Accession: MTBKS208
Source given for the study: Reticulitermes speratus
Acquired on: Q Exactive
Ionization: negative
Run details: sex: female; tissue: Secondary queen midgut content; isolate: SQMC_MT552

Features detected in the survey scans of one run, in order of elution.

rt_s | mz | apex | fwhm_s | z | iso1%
248 | 321.872 | 1.7e4 | 36 | - | -
248 | 260.983 | 1.4e4 | 25 | - | -
250 | 533.806 | 2.8e4 | 134 | - | -
250 | 556.793 | 2.4e4 | 57 | - | -
250 | 328.828 | 2.4e4 | 80 | - | -
250 | 483.792 | 2.2e4 | 94 | - | -
250 | 344.852 | 2.0e4 | 41 | - | -
250 | 496.788 | 1.7e4 | 27 | - | -
250 | 312.855 | 1.4e4 | 16 | - | -
252 | 465.819 | 3.1e4 | 48 | - | -
252 | 313.871 | 2.1e4 | 103 | - | -
252 | 522.776 | 2.0e4 | 50 | - | -
252 | 430.921 | 1.8e4 | 34 | - | -
252 | 297.900 | 1.4e4 | 21 | - | -
254 | 330.885 | 3.0e4 | 48 | - | -
254 | 517.832 | 2.7e4 | 33 | - | -
254 | 462.879 | 2.1e4 | 35 | - | -
254 | 412.853 | 2.0e4 | 14 | - | -
254 | 437.847 | 1.7e4 | 12 | - | -
254 | 315.050 | 1.4e4 | 30 | - | -
257 | 464.822 | 2.4e4 | 59 | - | -
257 | 476.830 | 2.3e4 | 41 | - | -
257 | 387.833 | 2.0e4 | 18 | - | -
257 | 317.880 | 2.0e4 | 132 | - | -
257 | 389.908 | 1.6e4 | 17 | - | -
259 | 535.805 | 1.9e4 | 21 | - | -
259 | 307.937 | 1.9e4 | 35 | - | -
259 | 244.985 | 1.8e4 | 49 | - | -
259 | 402.926 | 1.7e4 | 12 | - | -
261 | 478.776 | 2.0e4 | 17 | - | -
261 | 294.955 | 1.4e4 | 9 | - | -
263 | 439.814 | 2.5e4 | 36 | - | -
263 | 304.939 | 1.7e4 | 10 | - | -
265 | 417.854 | 3.2e4 | 14 | - | -
265 | 350.867 | 2.8e4 | 14 | - | -
265 | 423.836 | 2.8e4 | 133 | - | -
265 | 481.792 | 2.3e4 | 14 | - | -
265 | 391.817 | 2.2e4 | 42 | - | -
265 | 396.873 | 2.1e4 | 29 | - | -
265 | 252.916 | 1.5e4 | 14 | - | -
265 | 257.913 | 1.4e4 | 26 | - | -
267 | 463.816 | 2.4e4 | 35 | - | -
267 | 558.794 | 2.3e4 | 27 | - | -
267 | 457.783 | 2.2e4 | 89 | - | -
267 | 475.809 | 1.6e4 | 14 | - | -
267 | 332.941 | 1.5e4 | 44 | - | -
267 | 422.822 | 1.5e4 | 16 | - | -
267 | 411.838 | 1.5e4 | 38 | - | -
269 | 408.844 | 2.3e4 | 62 | - | -
269 | 416.878 | 2.3e4 | 54 | - | -
269 | 537.819 | 2.2e4 | 24 | - | -
269 | 618.764 | 2.1e4 | 10 | - | -
269 | 252.997 | 1.9e4 | 91 | - | -
269 | 333.895 | 1.4e4 | 19 | - | -
269 | 606.073 | 1.4e4 | 16 | - | -
271 | 591.761 | 2.2e4 | 9 | - | -
271 | 378.845 | 1.8e4 | 39 | - | -
273 | 447.865 | 1.7e4 | 11 | - | -
274 | 470.813 | 2.3e4 | 63 | - | -
274 | 339.857 | 2.2e4 | 42 | - | -
274 | 249.983 | 2.2e4 | 108 | - | -
274 | 380.926 | 1.8e4 | 37 | - | -
274 | 486.833 | 1.6e4 | 25 | - | -
274 | 292.967 | 1.4e4 | 23 | - | -
276 | 473.839 | 2.8e4 | 23 | - | -
276 | 427.857 | 1.7e4 | 15 | - | -
276 | 526.773 | 1.6e4 | 10 | - | -
276 | 302.942 | 1.6e4 | 86 | - | -
276 | 348.869 | 1.4e4 | 31 | - | -
278 | 412.882 | 2.2e4 | 79 | - | -
278 | 511.818 | 2.0e4 | 17 | - | -
278 | 296.948 | 1.9e4 | 32 | - | -
278 | 418.911 | 1.8e4 | 32 | - | -
278 | 286.970 | 1.8e4 | 24 | - | -
280 | 396.891 | 3.5e4 | 65 | - | -
280 | 321.905 | 2.7e4 | 32 | - | -
280 | 379.866 | 2.2e4 | 114 | - | -
280 | 395.840 | 1.9e4 | 15 | - | -
280 | 462.880 | 1.8e4 | 30 | - | -
280 | 230.986 | 1.7e4 | 31 | - | -
280 | 492.804 | 1.6e4 | 28 | - | -
280 | 406.863 | 1.6e4 | 21 | - | -
280 | 293.908 | 1.5e4 | 22 | - | -
282 | 295.915 | 2.5e4 | 72 | - | -
282 | 468.833 | 2.0e4 | 39 | - | -
282 | 542.820 | 1.9e4 | 28 | - | -
284 | 408.823 | 3.4e4 | 10 | - | -
284 | 318.894 | 2.7e4 | 86 | - | -
284 | 334.879 | 2.6e4 | 47 | - | -
284 | 485.840 | 2.2e4 | 47 | - | -
284 | 556.794 | 2.1e4 | 26 | - | -
284 | 534.782 | 2.1e4 | 15 | - | -
284 | 421.841 | 1.9e4 | 67 | - | -
284 | 391.873 | 1.9e4 | 34 | - | -
284 | 482.865 | 1.7e4 | 15 | - | -
284 | 425.836 | 1.7e4 | 19 | - | -
284 | 244.972 | 1.6e4 | 17 | - | -
284 | 277.877 | 1.5e4 | 29 | - | -
286 | 524.848 | 3.1e4 | 36 | - | -
286 | 384.887 | 2.6e4 | 64 | - | -
286 | 386.882 | 2.3e4 | 47 | - | -
286 | 524.774 | 2.0e4 | 20 | - | -
286 | 330.885 | 1.8e4 | 28 | - | -
286 | 290.010 | 1.7e4 | 35 | - | -
286 | 321.889 | 1.7e4 | 50 | - | -
286 | 344.894 | 1.6e4 | 26 | - | -
286 | 402.852 | 1.4e4 | 13 | - | -
288 | 500.783 | 2.2e4 | 38 | - | -
288 | 334.950 | 1.8e4 | 55 | - | -
290 | 252.916 | 1.9e4 | 32 | - | -
290 | 422.821 | 1.8e4 | 13 | - | -
290 | 242.176 | 1.4e4 | 13 | - | -
291 | 463.815 | 2.2e4 | 15 | - | -
291 | 431.879 | 1.9e4 | 20 | - | -
291 | 327.887 | 1.9e4 | 134 | - | -
291 | 437.847 | 1.8e4 | 23 | - | -
291 | 389.892 | 1.5e4 | 22 | - | -
291 | 264.936 | 1.4e4 | 22 | - | -
293 | 359.871 | 2.6e4 | 61 | - | -
293 | 240.952 | 1.4e4 | 30 | - | -
295 | 398.838 | 3.0e4 | 41 | - | -
295 | 405.849 | 2.5e4 | 56 | - | -
295 | 306.945 | 2.4e4 | 278 | - | -
295 | 512.792 | 2.0e4 | 9 | - | -
295 | 321.921 | 1.6e4 | 59 | - | -
297 | 464.822 | 3.0e4 | 68 | - | -
297 | 465.819 | 3.0e4 | 36 | - | -
297 | 362.865 | 2.1e4 | 220 | - | -
297 | 256.937 | 1.6e4 | 61 | - | -
297 | 457.880 | 1.4e4 | 15 | - | -
299 | 307.937 | 2.1e4 | 72 | - | -
299 | 293.179 | 2.0e4 | 11 | - | -
299 | 400.834 | 1.9e4 | 46 | - | -
299 | 262.015 | 1.8e4 | 107 | - | -
301 | 494.788 | 2.5e4 | 40 | - | -
301 | 342.825 | 2.2e4 | 123 | - | -
301 | 312.855 | 2.1e4 | 23 | - | -
301 | 427.858 | 1.8e4 | 25 | - | -
301 | 509.796 | 1.7e4 | 20 | - | -
301 | 317.848 | 1.7e4 | 28 | - | -
301 | 470.837 | 1.5e4 | 19 | - | -
301 | 620.763 | 1.5e4 | 11 | - | -
301 | 407.826 | 1.5e4 | 15 | - | -
302 | 338.874 | 2.1e4 | 67 | - | -
302 | 606.074 | 1.9e4 | 44 | - | -
302 | 344.979 | 1.8e4 | 13 | - | -
302 | 660.709 | 1.8e4 | 15 | - | -
302 | 441.913 | 1.7e4 | 29 | - | -
304 | 388.841 | 3.5e4 | 108 | - | -
304 | 271.971 | 3.2e4 | 15 | - | -
304 | 304.939 | 2.4e4 | 20 | - | -
304 | 380.899 | 2.0e4 | 8 | - | -
304 | 467.834 | 1.9e4 | 13 | - | -
304 | 434.894 | 1.9e4 | 8 | - | -
304 | 437.846 | 1.9e4 | 27 | - | -
304 | 298.964 | 1.7e4 | 17 | - | -
304 | 358.920 | 1.6e4 | 13 | - | -
304 | 296.948 | 1.5e4 | 29 | - | -
304 | 426.867 | 1.5e4 | 21 | - | -
306 | 377.908 | 2.3e4 | 13 | - | -
306 | 291.911 | 1.8e4 | 27 | - | -
306 | 257.913 | 1.4e4 | 30 | - | -
308 | 418.845 | 2.0e4 | 32 | - | -
308 | 241.946 | 1.7e4 | 48 | - | -
308 | 351.867 | 1.6e4 | 7 | - | -
310 | 492.855 | 1.4e4 | 21 | - | -
312 | 321.905 | 2.5e4 | 51 | - | -
312 | 416.878 | 2.4e4 | 38 | - | -
312 | 439.888 | 2.2e4 | 88 | - | -
312 | 342.835 | 1.8e4 | 57 | - | -
312 | 582.743 | 1.4e4 | 19 | - | -
312 | 317.965 | 1.4e4 | 15 | - | -
312 | 283.929 | 1.4e4 | 38 | - | -
314 | 540.821 | 3.3e4 | 93 | - | -
314 | 363.876 | 2.7e4 | 71 | - | -
314 | 444.888 | 2.6e4 | 166 | - | -
314 | 237.000 | 2.6e4 | 185 | - | -
314 | 463.816 | 2.3e4 | 35 | - | -
314 | 284.950 | 2.3e4 | 99 | - | -
314 | 535.807 | 1.7e4 | 21 | - | -
314 | 524.774 | 1.7e4 | 35 | - | -
316 | 491.823 | 2.6e4 | 52 | - | -
316 | 475.809 | 1.6e4 | 12 | - | -
318 | 221.988 | 2.9e4 | 112 | - | -
318 | 414.912 | 2.3e4 | 183 | - | -
318 | 330.899 | 2.1e4 | 40 | - | -
318 | 345.893 | 1.6e4 | 12 | - | -
318 | 542.821 | 1.6e4 | 14 | - | -
320 | 277.144 | 2.3e4 | 36 | - | -
320 | 501.858 | 2.0e4 | 36 | - | -
320 | 267.910 | 1.5e4 | 12 | - | -
322 | 337.952 | 2.3e4 | 59 | - | -
322 | 330.886 | 1.8e4 | 14 | - | -
322 | 251.983 | 1.7e4 | 26 | - | -
322 | 296.998 | 1.6e4 | 10 | - | -
322 | 353.855 | 1.6e4 | 17 | - | -
322 | 290.010 | 1.5e4 | 22 | - | -
322 | 313.968 | 1.4e4 | 12 | - | -
324 | 220.986 | 2.4e4 | 20 | - | -
324 | 226.961 | 2.3e4 | 118 | - | -
324 | 231.871 | 1.9e4 | 55 | - | -
324 | 348.869 | 1.5e4 | 14 | - | -
325 | 357.061 | 2.0e4 | 18 | - | -
325 | 341.032 | 1.4e4 | 21 | - | -
328 | 376.890 | 1.7e4 | 17 | - | -
328 | 457.835 | 1.5e4 | 20 | - | -
330 | 279.906 | 2.0e4 | 17 | - | -
330 | 348.955 | 1.9e4 | 33 | - | -
330 | 444.910 | 1.9e4 | 15 | - | -
330 | 257.913 | 1.9e4 | 26 | - | -
330 | 348.984 | 1.8e4 | 19 | - | -
331 | 318.893 | 2.8e4 | 27 | - | -
331 | 465.819 | 2.6e4 | 28 | - | -
331 | 483.792 | 2.2e4 | 30 | - | -
331 | 620.763 | 2.0e4 | 14 | - | -
331 | 312.855 | 1.6e4 | 14 | - | -
331 | 493.821 | 1.5e4 | 22 | - | -
331 | 532.808 | 1.5e4 | 9 | - | -
331 | 467.835 | 1.4e4 | 8 | - | -
334 | 381.859 | 2.6e4 | 55 | - | -
334 | 440.888 | 2.5e4 | 59 | - | -
334 | 344.979 | 2.3e4 | 38 | - | -
334 | 451.843 | 2.0e4 | 38 | - | -
334 | 359.898 | 1.9e4 | 26 | - | -
334 | 396.872 | 1.8e4 | 20 | - | -
334 | 410.918 | 1.6e4 | 32 | - | -
335 | 481.791 | 2.4e4 | 48 | - | -
335 | 517.832 | 2.3e4 | 31 | - | -
335 | 292.967 | 1.9e4 | 32 | - | -
335 | 281.950 | 1.8e4 | 71 | - | -
335 | 342.118 | 1.4e4 | 30 | - | -
337 | 376.923 | 3.2e4 | 17 | - | -
337 | 521.809 | 2.5e4 | 19 | - | -
337 | 602.791 | 2.3e4 | 61 | - | -
337 | 354.061 | 2.0e4 | 22 | - | -
337 | 475.808 | 1.8e4 | 26 | - | -
337 | 297.901 | 1.8e4 | 15 | - | -
337 | 430.850 | 1.5e4 | 10 | - | -
339 | 488.878 | 2.3e4 | 55 | - | -
339 | 402.926 | 2.2e4 | 47 | - | -
341 | 382.885 | 3.0e4 | 242 | - | -
341 | 296.948 | 1.4e4 | 13 | - | -
343 | 425.863 | 3.1e4 | 28 | - | -
343 | 521.213 | 1.9e4 | 24 | - | -
343 | 292.958 | 1.5e4 | 15 | - | -
344 | 430.921 | 2.3e4 | 24 | - | -
344 | 456.787 | 2.1e4 | 7 | - | -
344 | 302.942 | 2.0e4 | 71 | - | -
344 | 463.852 | 1.8e4 | 18 | - | -
346 | 273.881 | 1.7e4 | 65 | - | -
346 | 241.946 | 1.6e4 | 27 | - | -
346 | 525.770 | 1.5e4 | 23 | - | -
348 | 254.939 | 2.0e4 | 90 | - | -
348 | 405.849 | 1.8e4 | 23 | - | -
348 | 317.848 | 1.5e4 | 25 | - | -
348 | 274.890 | 1.4e4 | 12 | - | -
350 | 404.918 | 2.8e4 | 478 | - | -
350 | 379.866 | 2.4e4 | 21 | - | -
350 | 276.907 | 2.0e4 | 151 | - | -
350 | 568.772 | 1.5e4 | 17 | - | -
350 | 238.997 | 1.4e4 | 61 | - | -
352 | 573.787 | 2.2e4 | 9 | - | -
352 | 492.855 | 2.1e4 | 23 | - | -
352 | 427.857 | 2.1e4 | 32 | - | -
352 | 313.871 | 1.7e4 | 15 | - | -
352 | 377.908 | 1.6e4 | 60 | - | -
352 | 426.867 | 1.6e4 | 25 | - | -
352 | 316.947 | 1.4e4 | 16 | - | -
354 | 348.928 | 3.1e4 | 53 | - | -
356 | 330.886 | 2.3e4 | 26 | - | -
356 | 489.827 | 2.0e4 | 49 | - | -
358 | 441.836 | 2.4e4 | 53 | - | -
358 | 299.882 | 2.2e4 | 115 | - | -
358 | 387.833 | 2.0e4 | 39 | - | -
358 | 379.137 | 1.9e4 | 28 | - | -
360 | 236.929 | 3.0e4 | 74 | - | -
360 | 416.878 | 2.8e4 | 69 | - | -
360 | 500.783 | 2.8e4 | 36 | - | -
360 | 328.829 | 2.0e4 | 57 | - | -
360 | 342.836 | 1.9e4 | 29 | - | -
360 | 421.841 | 1.8e4 | 15 | - | -
360 | 350.867 | 1.6e4 | 21 | - | -
362 | 464.821 | 2.4e4 | 25 | - | -
362 | 473.839 | 2.2e4 | 55 | - | -
362 | 468.834 | 1.9e4 | 26 | - | -
362 | 380.900 | 1.9e4 | 23 | - | -
362 | 327.887 | 1.8e4 | 40 | - | -
362 | 348.955 | 1.5e4 | 23 | - | -
364 | 459.804 | 2.6e4 | 79 | - | -
364 | 463.816 | 2.4e4 | 21 | - | -
364 | 439.814 | 2.4e4 | 63 | - | -
364 | 249.983 | 2.3e4 | 126 | - | -
364 | 430.851 | 2.1e4 | 23 | - | -
364 | 391.818 | 2.0e4 | 21 | - | -
364 | 317.965 | 1.9e4 | 58 | - | -
364 | 618.765 | 1.7e4 | 13 | - | -
364 | 367.906 | 1.6e4 | 50 | - | -
365 | 333.894 | 1.9e4 | 89 | - | -
365 | 467.818 | 1.9e4 | 25 | - | -
367 | 325.906 | 3.1e4 | 49 | - | -
367 | 308.864 | 2.4e4 | 48 | - | -
367 | 556.793 | 1.9e4 | 29 | - | -
367 | 294.955 | 1.7e4 | 15 | - | -
367 | 472.905 | 1.4e4 | 15 | - | -
369 | 412.882 | 2.0e4 | 58 | - | -
369 | 400.835 | 1.9e4 | 15 | - | -
369 | 348.891 | 1.8e4 | 19 | - | -
369 | 315.050 | 1.5e4 | 10 | - | -
371 | 556.815 | 1.8e4 | 25 | - | -
371 | 440.841 | 1.5e4 | 13 | - | -
373 | 490.807 | 2.4e4 | 17 | - | -
373 | 522.776 | 1.9e4 | 32 | - | -
373 | 457.835 | 1.6e4 | 23 | - | -
375 | 276.907 | 2.1e4 | 45 | - | -
375 | 451.843 | 1.7e4 | 15 | - | -
375 | 313.871 | 1.7e4 | 25 | - | -
375 | 359.898 | 1.6e4 | 35 | - | -
377 | 391.031 | 2.5e4 | 69 | - | -
377 | 489.827 | 2.1e4 | 128 | - | -
377 | 290.010 | 2.1e4 | 38 | - | -
377 | 476.830 | 2.0e4 | 53 | - | -
377 | 500.784 | 2.0e4 | 22 | - | -
377 | 430.921 | 1.6e4 | 9 | - | -
377 | 344.852 | 1.6e4 | 42 | - | -
377 | 292.958 | 1.4e4 | 9 | - | -
379 | 365.140 | 3.5e4 | 17 | - | -
379 | 517.832 | 2.7e4 | 59 | - | -
379 | 252.916 | 1.4e4 | 16 | - | -
381 | 459.836 | 2.6e4 | 71 | - | -
382 | 455.863 | 2.0e4 | 30 | - | -
382 | 538.801 | 1.8e4 | 14 | - | -
384 | 452.789 | 2.7e4 | 72 | - | -
384 | 550.798 | 2.4e4 | 29 | - | -
384 | 384.887 | 2.3e4 | 86 | - | -
384 | 481.792 | 1.9e4 | 11 | - | -
384 | 509.796 | 1.7e4 | 11 | - | -
384 | 407.826 | 1.5e4 | 21 | - | -
384 | 281.003 | 1.4e4 | 19 | - | -
387 | 359.871 | 3.4e4 | 13 | - | -
387 | 602.791 | 2.2e4 | 13 | - | -
387 | 376.891 | 2.1e4 | 10 | - | -
387 | 307.891 | 2.0e4 | 26 | - | -
387 | 361.890 | 1.9e4 | 65 | - | -
387 | 431.879 | 1.8e4 | 28 | - | -
387 | 350.867 | 1.7e4 | 16 | - | -
387 | 438.894 | 1.7e4 | 17 | - | -
387 | 345.893 | 1.6e4 | 35 | - | -
387 | 241.946 | 1.5e4 | 25 | - | -
389 | 339.838 | 2.6e4 | 46 | - | -
389 | 296.948 | 2.0e4 | 13 | - | -
389 | 456.787 | 1.8e4 | 63 | - | -
389 | 521.214 | 1.7e4 | 13 | - | -
389 | 402.926 | 1.7e4 | 18 | - | -
389 | 391.873 | 1.6e4 | 11 | - | -
390 | 286.970 | 2.2e4 | 31 | - | -
390 | 408.843 | 2.1e4 | 123 | - | -
390 | 351.868 | 1.8e4 | 38 | - | -
392 | 369.860 | 2.6e4 | 164 | - | -
392 | 330.886 | 2.0e4 | 30 | - | -
392 | 338.874 | 1.9e4 | 43 | - | -
392 | 486.833 | 1.8e4 | 67 | - | -
392 | 400.834 | 1.7e4 | 16 | - | -
392 | 294.954 | 1.5e4 | 16 | - | -
394 | 295.915 | 2.1e4 | 116 | - | -
394 | 418.845 | 1.7e4 | 19 | - | -
394 | 344.979 | 1.5e4 | 19 | - | -
396 | 542.821 | 2.7e4 | 96 | - | -
396 | 476.776 | 2.5e4 | 21 | - | -
396 | 439.814 | 2.2e4 | 13 | - | -
396 | 263.866 | 1.4e4 | 23 | - | -
398 | 464.822 | 2.3e4 | 14 | - | -
398 | 420.892 | 1.7e4 | 14 | - | -
398 | 316.875 | 1.4e4 | 10 | - | -
398 | 292.958 | 1.4e4 | 10 | - | -
400 | 491.824 | 2.5e4 | 54 | - | -
400 | 237.930 | 1.7e4 | 21 | - | -
400 | 302.942 | 1.7e4 | 27 | - | -
402 | 376.890 | 2.4e4 | 34 | - | -
402 | 556.793 | 2.2e4 | 18 | - | -
402 | 483.792 | 2.0e4 | 14 | - | -
402 | 519.777 | 1.8e4 | 16 | - | -
402 | 256.937 | 1.7e4 | 39 | - | -
404 | 425.863 | 2.8e4 | 27 | - | -
404 | 426.867 | 2.1e4 | 14 | - | -
404 | 488.878 | 1.8e4 | 28 | - | -
404 | 342.835 | 1.7e4 | 14 | - | -
404 | 422.913 | 1.6e4 | 20 | - | -
404 | 325.862 | 1.6e4 | 33 | - | -
404 | 430.850 | 1.5e4 | 16 | - | -
404 | 440.841 | 1.5e4 | 16 | - | -
406 | 334.950 | 2.4e4 | 100 | - | -
406 | 468.834 | 1.5e4 | 48 | - | -
408 | 270.929 | 3.3e4 | 96 | - | -
408 | 660.710 | 3.0e4 | 14 | - | -
408 | 550.798 | 2.8e4 | 24 | - | -
408 | 451.843 | 1.8e4 | 13 | - | -
408 | 522.776 | 1.7e4 | 15 | - | -
410 | 478.850 | 3.0e4 | 106 | - | -
410 | 521.844 | 2.6e4 | 53 | - | -
410 | 363.903 | 1.5e4 | 15 | - | -
